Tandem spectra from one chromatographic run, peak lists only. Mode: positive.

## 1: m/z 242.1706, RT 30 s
High: m/z 84.0495 / 113.0800 / 141.0781 / 152.1203 / 181.0773 / 197.1459 / 225.1426
Mid: m/z 70.0318 / 85.0089 / 86.0657 / 96.0515 / 110.0434 / 112.0486 / 113.0073 / 114.0151 / 125.0453 / 129.0769 / 169.0755 / 170.0829 / 180.1181
Low: m/z 153.0787 / 177.0826

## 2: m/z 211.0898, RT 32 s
High: m/z 70.0320 / 86.0292 / 98.0309 / 114.0277 / 211.0899
Mid: m/z 68.0158 / 84.0500 / 110.0427 / 120.0542
Low: m/z 84.0130 / 86.0656 / 103.0257 / 115.0293 / 130.0397 / 138.1028 / 146.0367 / 154.0505 / 165.0797 / 167.0957 / 168.0336 / 170.0443 / 181.0773

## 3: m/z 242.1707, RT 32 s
High: m/z 84.0499 / 113.0801 / 141.0780 / 152.1203 / 181.0770 / 197.1460 / 225.1429
Mid: m/z 70.0319 / 85.0086 / 86.0658 / 110.0430 / 112.0483 / 113.0073 / 114.0155 / 125.0448 / 129.0766 / 169.0751 / 170.0834 / 180.1171
Low: m/z 96.0517 / 120.0540 / 242.1706

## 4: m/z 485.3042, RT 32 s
High: m/z 129.0769 / 229.1379 / 239.1346
Mid: m/z 70.0320 / 84.0499 / 110.0435 / 115.0597 / 127.0609 / 130.0796 / 141.0780 / 155.0585 / 171.0558 / 181.0771 / 205.0792 / 209.0741 / 222.1066 / 225.1428 / 230.1409 / 240.1187 / 242.1706 / 257.1458 / 339.1920

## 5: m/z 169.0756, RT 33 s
High: m/z 70.0320 / 169.0751
Mid: m/z 72.0112 / 96.0512 / 98.0305 / 115.0272 / 121.0568 / 124.0498 / 130.0401 / 134.0354 / 141.0782 / 152.0473
Low: m/z 84.0500 / 103.0259 / 104.0290 / 117.0304 / 118.0372 / 132.0559 / 142.0413 / 143.0484 / 153.0434 / 154.0526

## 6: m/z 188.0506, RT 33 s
High: m/z 115.0273 / 118.0384 / 143.0490
Mid: m/z 91.0241 / 117.0312 / 142.0410 / 144.0562 / 146.0364 / 170.0384
Low: m/z 103.0257 / 110.0428 / 116.0336 / 119.0416 / 127.0287 / 128.0276 / 155.0385

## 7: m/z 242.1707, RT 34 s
High: m/z 84.0499 / 112.0484 / 113.0802 / 141.0782 / 152.1205 / 197.1459 / 225.1429
Mid: m/z 85.0087 / 86.0658 / 96.0515 / 113.0073 / 114.0144 / 129.0766 / 169.0757 / 170.0838 / 180.1182 / 181.0765 / 242.1706
Low: m/z 70.0324 / 110.0426 / 125.0447 / 226.1463

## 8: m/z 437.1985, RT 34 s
High: m/z 136.0511 / 203.0841
Mid: m/z 70.0319 / 110.0438 / 115.0597 / 127.0608 / 129.0770 / 137.0539 / 155.0587 / 156.0547 / 204.0872 / 207.0947 / 212.1217
Low: m/z 84.0493 / 141.0778 / 169.0774 / 169.1123 / 188.0509 / 208.0963 / 226.1018 / 235.1004 / 269.1470

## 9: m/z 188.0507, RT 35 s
High: m/z 115.0272 / 118.0384 / 143.0490
Mid: m/z 91.0241 / 116.0325 / 117.0317 / 142.0410 / 144.0560 / 146.0361 / 170.0389
Low: m/z 103.0259 / 119.0418 / 128.0253 / 140.0241 / 155.0380

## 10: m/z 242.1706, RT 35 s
High: m/z 84.0496 / 113.0801 / 141.0780 / 152.1203 / 197.1458 / 225.1426
Mid: m/z 85.0088 / 86.0658 / 96.0514 / 112.0484 / 113.0073 / 114.0148 / 169.0762 / 170.0835 / 180.1176
Low: m/z 95.0199 / 124.0499 / 129.0770 / 142.0815 / 153.1235 / 226.1457 / 242.1701

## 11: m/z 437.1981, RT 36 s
High: m/z 136.0511 / 203.0842
Mid: m/z 70.0320 / 110.0433 / 127.0610 / 137.0541 / 155.0585 / 156.0542 / 188.0508 / 204.0873 / 207.0948 / 212.1218
Low: m/z 86.0658 / 115.0594 / 129.0770 / 141.0779 / 169.0766 / 169.1125 / 208.0960 / 226.1015 / 235.0993 / 269.1475

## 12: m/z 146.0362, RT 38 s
High: m/z 91.0241 / 117.0308 / 118.0382
Mid: m/z 111.9946 / 113.0019 / 115.0276 / 143.0485 / 144.0562
Low: m/z 65.0051 / 77.0077 / 89.0088 / 90.0165 / 92.0264 / 114.0048 / 115.0003 / 116.0318 / 126.0132 / 127.0283 / 128.0251 / 142.0415 / 144.0244 / 146.0374

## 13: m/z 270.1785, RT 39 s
High: m/z 183.1292 / 211.1263
Mid: m/z 98.0310 / 138.1031 / 141.0780 / 166.1009 / 270.1784
Low: m/z 70.0316 / 84.0501 / 86.0657 / 109.0486 / 110.0427 / 113.0799 / 115.0600 / 119.0333 / 120.0543 / 129.0762 / 155.0593 / 165.1165 / 184.1322 / 212.1296 / 253.1511

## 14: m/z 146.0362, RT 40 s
High: m/z 91.0239 / 113.0019 / 117.0304 / 118.0381
Mid: m/z 111.9935 / 115.0269 / 126.0116 / 143.0483 / 144.0239 / 144.0559
Low: m/z 65.0052 / 89.0075 / 90.0159 / 92.0275 / 103.0247 / 114.0056 / 114.9984 / 116.0302 / 127.0259 / 128.0259 / 142.0387 / 146.0349

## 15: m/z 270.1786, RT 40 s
High: m/z 183.1289 / 211.1260
Mid: m/z 98.0311 / 138.1030 / 141.0782 / 166.1009 / 212.1293 / 270.1784
Low: m/z 70.0317 / 84.0497 / 85.0084 / 86.0658 / 109.0485 / 110.0407 / 112.0593 / 113.0792 / 120.0546 / 127.0613 / 165.1175 / 182.1447 / 184.1326 / 253.1511

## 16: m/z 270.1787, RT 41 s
High: m/z 183.1292 / 211.1261
Mid: m/z 98.0309 / 138.1033 / 141.0784 / 166.1011 / 212.1295 / 270.1787
Low: m/z 70.0316 / 84.0496 / 85.0089 / 86.0656 / 110.0399 / 112.0592 / 113.0802 / 120.0542 / 129.0766 / 155.0589 / 165.1174 / 182.1454 / 184.1320 / 253.1514

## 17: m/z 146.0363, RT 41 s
High: m/z 91.0241 / 113.0020 / 117.0308 / 118.0384
Mid: m/z 111.9938 / 115.0268 / 116.0311 / 126.0123 / 143.0489 / 144.0243 / 144.0558
Low: m/z 65.0052 / 89.0078 / 90.0153 / 92.0278 / 103.0257 / 114.0068 / 114.9986 / 127.0284 / 128.0242 / 142.0427 / 146.0371

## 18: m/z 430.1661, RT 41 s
High: m/z 188.0510
Mid: m/z 110.0437 / 146.0364 / 176.0611 / 189.0547 / 205.0789 / 221.0861 / 249.0829
Low: m/z 118.0384 / 129.0769 / 132.0559 / 144.0573 / 159.0691 / 166.0387 / 171.0544 / 177.0634 / 204.0587 / 211.0895 / 222.0892

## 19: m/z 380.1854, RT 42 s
High: m/z 110.0436 / 156.0541
Mid: m/z 86.0655 / 136.0510 / 157.0567 / 197.1099 / 380.1848
Low: m/z 70.0314 / 84.0135 / 84.0496 / 93.0140 / 95.0311 / 111.0466 / 120.0541 / 127.0612 / 129.0409 / 129.0771 / 155.0582 / 171.0562 / 173.1078 / 188.0514 / 269.1476

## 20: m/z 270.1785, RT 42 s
High: m/z 98.0309 / 183.1292 / 211.1263
Mid: m/z 113.0799 / 138.1033 / 141.0782 / 166.1010 / 212.1294 / 270.1787
Low: m/z 70.0322 / 84.0497 / 85.0093 / 86.0656 / 99.0353 / 110.0346 / 112.0597 / 155.0583 / 165.1166 / 182.1449 / 184.1319 / 253.1512

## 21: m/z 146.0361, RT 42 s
High: m/z 91.0241 / 117.0308 / 118.0384
Mid: m/z 90.0164 / 111.9937 / 113.0014 / 115.0267 / 116.0322 / 143.0489 / 144.0564
Low: m/z 65.0046 / 89.0089 / 92.0275 / 103.0259 / 114.0041 / 114.9991 / 119.0432 / 126.0129 / 127.0274 / 128.0247 / 142.0420 / 144.0242

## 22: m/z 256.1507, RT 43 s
High: m/z 70.0322 / 84.0499 / 127.0612 / 129.0769 / 130.0611 / 147.0896 / 183.1291 / 244.1504
Mid: m/z 86.0657 / 110.0435 / 120.0549 / 155.0586 / 195.0939 / 209.1105 / 211.1267 / 226.1384 / 245.1535
Low: m/z 71.0356 / 98.0309 / 115.0593 / 128.0642 / 167.0966

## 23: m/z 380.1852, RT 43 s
High: m/z 110.0436 / 156.0541
Mid: m/z 86.0655 / 157.0565 / 197.1094 / 380.1841
Low: m/z 70.0315 / 83.0290 / 84.0133 / 84.0498 / 95.0301 / 111.0468 / 112.0587 / 115.0599 / 120.0544 / 127.0612 / 129.0761 / 136.0513 / 141.0414 / 173.1068 / 188.0505 / 269.1464

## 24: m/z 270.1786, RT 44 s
High: m/z 183.1291 / 211.1263
Mid: m/z 98.0310 / 113.0801 / 138.1034 / 141.0784 / 166.1011 / 212.1294 / 270.1788
Low: m/z 70.0319 / 85.0086 / 86.0658 / 99.0353 / 110.0328 / 112.0595 / 155.0589 / 165.1168 / 182.1450 / 184.1326 / 253.1508

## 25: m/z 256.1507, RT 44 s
High: m/z 70.0319 / 84.0496 / 127.0610 / 129.0768 / 130.0610 / 147.0893 / 183.1291 / 244.1499
Mid: m/z 86.0658 / 155.0589 / 195.0933 / 226.1380 / 245.1528
Low: m/z 71.0352 / 101.0789 / 110.0432 / 115.0596 / 120.0542 / 148.0919 / 209.1102 / 211.1259 / 227.1230

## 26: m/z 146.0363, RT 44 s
High: m/z 91.0242 / 117.0306 / 118.0380
Mid: m/z 115.0268 / 143.0492 / 144.0565
Low: m/z 65.0045 / 89.0083 / 90.0161 / 92.0274 / 103.0256 / 111.9934 / 113.0021 / 116.0294 / 119.0420 / 126.0128 / 127.0287 / 128.0241 / 142.0406 / 144.0236 / 146.0372

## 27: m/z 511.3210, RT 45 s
High: m/z 127.0612 / 155.0587 / 244.1502
Mid: m/z 129.0769 / 147.0894 / 226.1383 / 245.1531 / 511.3205
Low: m/z 70.0322 / 84.0497 / 86.0660 / 110.0438 / 128.0639 / 130.0609 / 156.0616 / 183.1292 / 188.0506 / 209.1098 / 227.1390 / 240.1551 / 250.1404 / 268.1510

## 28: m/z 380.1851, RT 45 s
High: m/z 110.0437 / 156.0540
Mid: m/z 86.0656 / 157.0570 / 197.1097 / 380.1832
Low: m/z 70.0320 / 83.0290 / 84.0133 / 84.0502 / 93.0150 / 95.0308 / 111.0462 / 120.0542 / 129.0400 / 129.0769 / 136.0513 / 155.0593 / 173.1076 / 188.0508 / 198.1126 / 269.1459

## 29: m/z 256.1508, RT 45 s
High: m/z 70.0319 / 84.0498 / 127.0610 / 129.0769 / 130.0611 / 147.0894 / 183.1289 / 244.1499
Mid: m/z 86.0659 / 155.0589 / 226.1381 / 245.1532
Low: m/z 71.0352 / 110.0434 / 115.0596 / 128.0630 / 131.0638 / 148.0918 / 195.0932 / 209.1106 / 211.1263 / 227.1224

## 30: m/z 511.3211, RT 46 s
High: m/z 127.0610 / 155.0589 / 244.1501
Mid: m/z 129.0768 / 147.0894 / 226.1382 / 245.1530 / 511.3201
Low: m/z 70.0320 / 84.0497 / 86.0652 / 110.0438 / 128.0643 / 130.0613 / 156.0614 / 183.1301 / 188.0506 / 209.1105 / 227.1387 / 240.1546 / 250.1395 / 268.1521

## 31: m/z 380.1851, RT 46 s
High: m/z 110.0437 / 156.0542
Mid: m/z 86.0658 / 157.0569 / 197.1093 / 380.1842
Low: m/z 70.0313 / 83.0294 / 84.0140 / 93.0146 / 95.0306 / 111.0466 / 120.0551 / 127.0610 / 129.0407 / 129.0770 / 136.0508 / 141.0414 / 166.0389 / 173.1076 / 188.0504 / 269.1469

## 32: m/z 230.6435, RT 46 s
High: m/z 84.0497 / 129.0768
Mid: m/z 72.0477 / 86.0658 / 113.0802 / 116.0437 / 141.0780 / 152.1211 / 197.1457
Low: m/z 69.0367 / 70.0321 / 85.0091 / 85.0528 / 101.0783 / 110.0433 / 120.0393 / 130.0787 / 156.0544 / 169.0760 / 211.0889 / 214.1734 / 224.1596

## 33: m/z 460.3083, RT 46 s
High: m/z 129.0769
Mid: m/z 84.0497 / 130.0798 / 188.0511 / 228.1539 / 270.1678 / 341.2451
Low: m/z 70.0323 / 86.0656 / 127.0611 / 143.0575 / 146.0363 / 155.0590 / 171.0558 / 197.1448 / 224.1593 / 229.1560 / 233.1326 / 323.2329 / 342.2477 / 361.2357 / 460.3073

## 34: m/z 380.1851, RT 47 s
High: m/z 110.0436 / 156.0542
Mid: m/z 86.0655 / 197.1097 / 380.1842
Low: m/z 83.0293 / 84.0135 / 93.0151 / 95.0307 / 111.0463 / 129.0407 / 129.0771 / 136.0511 / 141.0420 / 157.0571 / 173.1072 / 188.0507 / 251.1362 / 269.1466

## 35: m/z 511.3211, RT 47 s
High: m/z 127.0610 / 155.0589 / 244.1501
Mid: m/z 129.0768 / 147.0892 / 156.0615 / 226.1386 / 245.1534 / 511.3207
Low: m/z 70.0316 / 84.0499 / 86.0654 / 110.0433 / 128.0636 / 130.0611 / 183.1287 / 188.0503 / 209.1100 / 227.1400 / 240.1552 / 250.1393 / 268.1515

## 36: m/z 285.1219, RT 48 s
High: m/z 110.0437 / 120.0544 / 212.1003
Mid: m/z 82.0215 / 83.0289 / 166.0399 / 257.1245 / 285.1214
Low: m/z 70.0317 / 81.0133 / 84.0503 / 93.0148 / 103.0254 / 111.0467 / 121.0578 / 129.0769 / 130.0395 / 130.9759 / 195.0717 / 213.1027 / 224.1012 / 268.0946

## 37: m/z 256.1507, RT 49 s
High: m/z 70.0319 / 84.0495 / 127.0609 / 129.0765 / 130.0612 / 147.0891 / 183.1292 / 244.1500
Mid: m/z 86.0657 / 110.0434 / 155.0589 / 195.0940 / 209.1112 / 226.1385 / 245.1534
Low: m/z 98.0306 / 115.0596 / 120.0541 / 128.0637 / 148.0916 / 211.1254 / 227.1223

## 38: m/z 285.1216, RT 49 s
High: m/z 110.0436 / 120.0544 / 212.1002
Mid: m/z 257.1244 / 285.1216
Low: m/z 70.0320 / 82.0210 / 83.0290 / 84.0498 / 93.0146 / 95.0303 / 103.0257 / 111.0469 / 121.0578 / 129.0772 / 130.0397 / 130.9763 / 166.0393 / 195.0722 / 213.1030 / 224.1012 / 268.0945

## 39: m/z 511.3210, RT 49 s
High: m/z 127.0609 / 155.0589 / 244.1506
Mid: m/z 70.0321 / 129.0769 / 147.0896 / 226.1383 / 245.1534 / 511.3199
Low: m/z 84.0493 / 86.0653 / 110.0434 / 128.0643 / 130.0610 / 156.0597 / 188.0505 / 221.0858 / 227.1412 / 240.1542 / 249.0828 / 250.1403 / 285.1198

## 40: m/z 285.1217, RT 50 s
High: m/z 110.0437 / 120.0544 / 212.1003
Mid: m/z 83.0287 / 257.1250 / 285.1218
Low: m/z 70.0319 / 82.0210 / 84.0497 / 93.0147 / 95.0308 / 103.0261 / 111.0465 / 112.0597 / 129.0760 / 130.0404 / 130.9767 / 148.9888 / 166.0397 / 195.0720 / 213.1033 / 268.0931

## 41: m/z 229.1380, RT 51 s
High: m/z 70.0319 / 86.0657 / 116.0434 / 141.0780
Mid: m/z 72.0480 / 84.0494 / 85.0087 / 110.0447 / 113.0072 / 113.0798 / 129.0765
Low: m/z 84.0134 / 85.0531 / 114.0831 / 117.0461 / 120.0542 / 121.0390 / 130.0406 / 142.0817 / 156.0562 / 169.0766 / 183.0707

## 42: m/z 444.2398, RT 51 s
High: m/z 147.0527 / 244.1135
Mid: m/z 70.0320 / 86.0657 / 129.0776 / 130.0246 / 146.0362 / 173.1076 / 188.0508 / 213.0695 / 227.0863 / 230.0971 / 245.1165
Low: m/z 133.0362 / 148.0555 / 155.0587 / 174.1097 / 185.1452 / 197.1094 / 205.0787 / 225.1072 / 231.0999

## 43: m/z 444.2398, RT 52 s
High: m/z 147.0530 / 244.1137
Mid: m/z 70.0319 / 86.0657 / 130.0247 / 173.1076 / 188.0513 / 213.0686 / 227.0861 / 230.0973 / 245.1170
Low: m/z 115.0599 / 127.0606 / 129.0767 / 133.0358 / 146.0368 / 148.0559 / 155.0591 / 171.0554 / 197.1095 / 225.1066 / 226.1027

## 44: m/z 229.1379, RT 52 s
High: m/z 70.0318 / 86.0653 / 113.0803 / 116.0438 / 141.0784
Mid: m/z 72.0478 / 84.0132 / 84.0498 / 85.0082 / 96.0513 / 110.0432 / 129.0767 / 142.0818 / 211.0905
Low: m/z 69.0365 / 113.0065 / 114.0828 / 117.0449 / 120.0541 / 130.0402 / 156.0550 / 169.0762

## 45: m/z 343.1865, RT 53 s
High: m/z 127.0609 / 155.0591
Mid: m/z 70.0320 / 84.0495 / 86.0655 / 110.0434 / 129.0776 / 130.0392 / 183.1295 / 284.1266
Low: m/z 84.0131 / 86.0293 / 112.0592 / 115.0599 / 120.0541 / 128.0647 / 136.0519 / 143.0941 / 153.0429 / 156.0617 / 170.0383 / 173.0705

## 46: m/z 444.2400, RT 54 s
High: m/z 147.0526 / 244.1135
Mid: m/z 70.0319 / 86.0658 / 130.0247 / 173.1076 / 213.0697 / 227.0858 / 230.0967 / 245.1165
Low: m/z 84.0492 / 115.0595 / 127.0613 / 129.0772 / 133.0360 / 148.0560 / 155.0592 / 171.0555 / 174.1110 / 185.1447 / 188.0511 / 231.1009

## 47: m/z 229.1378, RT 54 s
High: m/z 70.0319 / 86.0658 / 113.0801 / 116.0436 / 141.0780
Mid: m/z 72.0480 / 84.0135 / 84.0499 / 85.0088 / 96.0514 / 110.0434 / 113.0063 / 129.0763 / 142.0808 / 169.0756 / 211.0898
Low: m/z 114.0835 / 115.0588 / 120.0551 / 130.0385 / 134.9992 / 136.9949

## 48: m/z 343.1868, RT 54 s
High: m/z 127.0610 / 155.0591
Mid: m/z 70.0320 / 86.0655 / 110.0435 / 129.0766 / 130.0394 / 183.1290 / 284.1263
Low: m/z 84.0496 / 115.0597 / 116.0442 / 120.0544 / 128.0640 / 132.0552 / 136.0515 / 153.0427 / 156.0616 / 170.0391 / 171.0560 / 171.0917 / 189.1037

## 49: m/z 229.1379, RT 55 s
High: m/z 70.0318 / 72.0475 / 85.0086 / 86.0658 / 113.0803 / 116.0438 / 141.0778
Mid: m/z 84.0136 / 84.0498 / 96.0515 / 110.0427 / 113.0070 / 129.0763 / 142.0817 / 169.0755
Low: m/z 69.0368 / 114.0822 / 120.0546 / 122.9970 / 144.0568 / 156.0541 / 211.0902

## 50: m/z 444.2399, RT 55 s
High: m/z 147.0529 / 244.1136
Mid: m/z 70.0319 / 86.0658 / 129.0769 / 130.0245 / 173.1074 / 227.0860 / 230.0969 / 245.1171
Low: m/z 84.0499 / 115.0593 / 127.0609 / 133.0361 / 148.0559 / 155.0589 / 169.1119 / 174.1110 / 185.1446 / 188.0516 / 213.0686 / 226.1016

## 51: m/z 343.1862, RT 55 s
High: m/z 127.0608 / 155.0588 / 284.1266
Mid: m/z 70.0320 / 84.0496 / 86.0661 / 110.0434 / 128.0626 / 129.0764 / 130.0393 / 153.0426 / 156.0618 / 170.0381 / 183.1291
Low: m/z 115.0594 / 120.0543 / 132.0556 / 143.0583 / 171.0526 / 171.0906 / 211.1267 / 326.1486

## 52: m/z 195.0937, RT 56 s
High: m/z 98.0309 / 195.0936
Mid: m/z 70.0319
Low: m/z 84.0497 / 91.0236 / 92.9900 / 99.0347 / 103.0270 / 120.0548 / 124.0851 / 153.0430 / 154.0509

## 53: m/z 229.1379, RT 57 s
High: m/z 70.0319 / 72.0479 / 86.0656 / 113.0801 / 116.0440 / 141.0783
Mid: m/z 84.0131 / 84.0495 / 85.0085 / 96.0515 / 110.0439 / 113.0072 / 142.0810 / 211.0892
Low: m/z 114.0804 / 120.0539 / 124.9930 / 125.0433 / 129.0773 / 156.0558 / 169.0768 / 183.0710

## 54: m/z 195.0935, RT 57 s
High: m/z 70.0315 / 98.0309 / 195.0935
Mid: m/z 154.0501
Low: m/z 84.0504 / 92.9901 / 99.0335 / 103.0259 / 111.9988 / 120.0547 / 121.0534 / 151.0994

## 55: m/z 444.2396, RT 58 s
High: m/z 147.0532 / 244.1136
Mid: m/z 70.0318 / 86.0654 / 110.0432 / 115.0595 / 127.0614 / 129.0769 / 130.0244 / 155.0592 / 169.1122 / 173.1073 / 188.0512 / 213.0699 / 227.0861 / 230.0966 / 245.1169
Low: m/z 84.0499 / 86.0300 / 171.0545 / 226.1019 / 231.1020

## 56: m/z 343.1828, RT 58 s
High: m/z 127.0610 / 130.0398 / 155.0589 / 284.1263
Mid: m/z 70.0317 / 84.0496 / 110.0433 / 120.0540 / 129.0766 / 132.0547 / 153.0429 / 156.0606 / 159.0692 / 170.0387 / 285.1275 / 326.1513 / 343.1777
Low: m/z 86.0655 / 131.0440 / 157.0542 / 171.0907 / 183.1288

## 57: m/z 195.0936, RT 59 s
High: m/z 70.0318 / 98.0313 / 195.0938
Mid: m/z 154.0502
Low: m/z 68.0165 / 72.0472 / 84.0137 / 84.0499 / 91.0219 / 92.9915 / 99.0331 / 103.0258 / 110.0466 / 120.0540 / 124.0857 / 124.9925 / 132.9337 / 136.0488 / 139.0631 / 148.9879 / 150.9448 / 169.1123

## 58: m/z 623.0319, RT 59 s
High: m/z 477.9859 / 540.0043 / 623.0319
Mid: m/z 289.9306 / 331.9435 / 351.9513 / 393.9636 / 413.9709 / 415.9662 / 455.9824 / 475.9894 / 541.0057 / 558.0150
Low: m/z 269.9224 / 287.9350 / 290.9157 / 291.9265 / 333.9400 / 353.9457 / 373.9555 / 395.9586 / 457.9788

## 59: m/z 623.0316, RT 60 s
High: m/z 477.9852 / 540.0036 / 558.0150 / 623.0315
Mid: m/z 331.9434 / 351.9507 / 393.9638 / 413.9698 / 415.9653 / 455.9828 / 475.9886 / 541.0061
Low: m/z 269.9241 / 287.9359 / 289.9297 / 290.9155 / 329.9487 / 333.9399 / 353.9472 / 373.9564 / 457.9789 / 478.9831

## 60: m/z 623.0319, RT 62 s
High: m/z 477.9844 / 540.0034 / 623.0305
Mid: m/z 331.9440 / 351.9503 / 393.9631 / 413.9701 / 415.9666 / 455.9820 / 475.9892 / 541.0059 / 558.0139
Low: m/z 269.9228 / 289.9321 / 290.9150 / 291.9256 / 329.9489 / 353.9461 / 373.9550 / 395.9603 / 457.9783 / 478.9840

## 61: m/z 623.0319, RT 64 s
High: m/z 477.9850 / 540.0037 / 623.0311
Mid: m/z 331.9441 / 351.9506 / 393.9636 / 413.9709 / 415.9669 / 455.9818 / 475.9890 / 541.0065 / 558.0151
Low: m/z 269.9236 / 287.9351 / 289.9308 / 290.9149 / 291.9274 / 329.9475 / 333.9382 / 353.9471 / 457.9786 / 478.9830

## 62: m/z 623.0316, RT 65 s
High: m/z 477.9850 / 540.0038 / 623.0315
Mid: m/z 289.9303 / 331.9447 / 351.9514 / 393.9634 / 413.9704 / 415.9661 / 455.9833 / 475.9893 / 541.0076 / 558.0150
Low: m/z 125.9655 / 269.9227 / 290.9160 / 291.9257 / 329.9476 / 353.9469 / 373.9556 / 395.9606 / 457.9781

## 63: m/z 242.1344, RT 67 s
High: m/z 84.0133 / 86.0657 / 197.1089
Mid: m/z 70.0318 / 84.0499 / 91.0250 / 103.0252 / 107.0214 / 110.0440 / 120.0549 / 121.0380 / 129.0404 / 129.0769 / 130.0387 / 136.0509 / 141.0782 / 152.0827 / 169.1125 / 195.0941
Low: m/z 130.9762 / 153.0793 / 225.1067

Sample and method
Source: Staphylococcus sp.
MS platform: impact HD
Study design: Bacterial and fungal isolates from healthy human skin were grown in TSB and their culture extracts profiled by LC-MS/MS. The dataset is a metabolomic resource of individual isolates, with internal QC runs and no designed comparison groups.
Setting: human skin isolate
Extract: SPE HLB, 100% MeOH elution
Medium: TSB
Material: culture extract of skin isolate
Study: Human Skin Microbiome Isolates
Keywords: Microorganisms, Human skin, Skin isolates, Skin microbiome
